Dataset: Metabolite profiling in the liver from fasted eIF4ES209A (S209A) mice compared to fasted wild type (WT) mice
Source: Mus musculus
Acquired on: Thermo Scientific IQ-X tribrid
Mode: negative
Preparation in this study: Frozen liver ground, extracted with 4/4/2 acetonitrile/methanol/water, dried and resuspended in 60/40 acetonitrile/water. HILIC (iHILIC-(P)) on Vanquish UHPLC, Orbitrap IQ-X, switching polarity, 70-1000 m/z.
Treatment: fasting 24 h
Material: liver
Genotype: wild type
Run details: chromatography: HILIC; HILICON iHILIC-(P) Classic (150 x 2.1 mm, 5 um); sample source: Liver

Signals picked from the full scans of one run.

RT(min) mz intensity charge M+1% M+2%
12.38 212.834 1.5e4 - - -
12.38 134.865 1.3e4 - - -
12.44 87.045 2.1e4 - - -
12.44 115.076 2.0e4 - - -
12.44 94.030 1.8e4 - - -
12.44 281.248 1.8e4 - - -
12.46 94.993 4.8e4 - - -
12.46 110.025 2.2e4 - - -
12.46 93.019 1.7e4 - - -
12.46 123.045 1.3e4 - - -
12.49 157.123 1.8e4 - - -
12.49 135.045 1.3e4 - - -
12.54 91.030 3.7e4 - - -
12.54 112.052 3.7e4 - - -
12.57 166.054 1.6e5 - - -
12.59 124.040 3.6e4 1 9 -
12.62 115.004 1.4e4 - - -
12.70 143.915 7.8e4 - - -
12.70 134.894 3.9e4 - - -
12.70 136.892 1.4e4 - - -
12.73 260.873 1.5e5 - - -
12.73 96.960 1.4e5 - - -
12.73 158.925 1.2e5 - - -
12.73 478.790 8.1e4 - - -
12.73 194.927 3.6e4 - - -
12.73 500.772 3.5e4 - - -
12.73 282.855 3.4e4 - - -
12.73 276.847 2.7e4 - - -
12.73 338.817 2.7e4 - - -
12.73 316.869 2.2e4 - - -
12.73 298.858 1.6e4 - - -
12.73 522.754 1.5e4 - - -
12.73 576.767 1.5e4 - - -
12.73 249.876 1.4e4 - - -
12.73 268.856 1.2e4 - - -
12.75 196.895 6.0e4 - - -
12.75 298.829 1.6e4 - - -
12.75 358.850 1.6e4 - - -
12.75 280.860 1.4e4 - - -
12.78 191.019 9.8e4 1 7 -
12.81 91.030 4.0e4 - - -
12.83 113.036 1.5e4 - - -
12.86 219.175 2.7e4 - - -
12.86 115.004 1.7e4 - - -
12.86 99.009 1.5e4 - - -
12.89 93.019 1.7e4 - - -
12.94 101.061 1.6e4 - - -
12.99 82.030 4.0e4 - - -
12.99 99.009 1.3e4 - - -
13.02 255.233 1.3e5 - - -
13.04 93.001 2.0e5 - - -
13.04 90.971 4.9e4 - - -
13.04 74.991 4.4e4 - - -
13.04 92.022 2.9e4 - - -
13.04 114.934 1.4e4 - - -
13.07 194.906 4.5e4 - - -
13.10 117.929 2.9e4 - - -
13.10 99.008 1.5e4 - - -
13.12 318.858 1.1e5 - - -
13.12 158.925 4.4e4 - - -
13.12 256.236 2.4e4 - - -
13.12 235.170 1.9e4 - - -
13.12 178.915 1.7e4 - - -
13.12 340.840 1.6e4 - - -
13.15 91.040 3.6e4 - - -
13.15 89.043 2.4e4 - - -
13.15 99.926 1.9e4 - - -
13.18 100.986 9.0e4 - - -
13.18 91.030 3.6e4 - - -
13.18 93.034 2.7e4 - - -
13.20 98.967 3.4e4 - - -
13.20 163.061 1.8e4 - - -
13.23 93.001 2.0e5 - - -
13.23 74.025 9.9e4 - - -
13.23 80.965 8.4e4 - - -
13.23 123.902 8.1e4 - - -
13.23 94.993 5.6e4 - - -
13.23 125.036 2.4e4 - - -
13.23 122.025 2.3e4 - - -
13.23 74.994 2.2e4 - - -
13.26 99.009 1.5e4 - - -
13.31 116.035 3.0e4 - - -
13.31 102.020 2.0e4 - - -
13.31 115.004 1.6e4 - - -
13.33 98.025 9.2e4 - - -
13.33 149.045 1.3e4 - - -
13.36 195.051 3.7e4 - - -
13.36 91.030 3.4e4 - - -
13.36 76.970 2.0e4 - - -
13.39 124.007 2.2e4 - - -
13.39 127.015 1.3e4 - - -
13.41 94.980 1.9e5 - - -
13.41 105.936 5.2e4 - - -
13.41 228.932 4.0e4 - - -
13.41 240.160 1.3e4 - - -
13.44 116.959 2.0e5 - - -
13.44 146.966 3.0e4 - - -
13.44 127.051 2.7e4 - - -
13.44 350.870 1.9e4 - - -
13.44 334.896 1.8e4 - - -
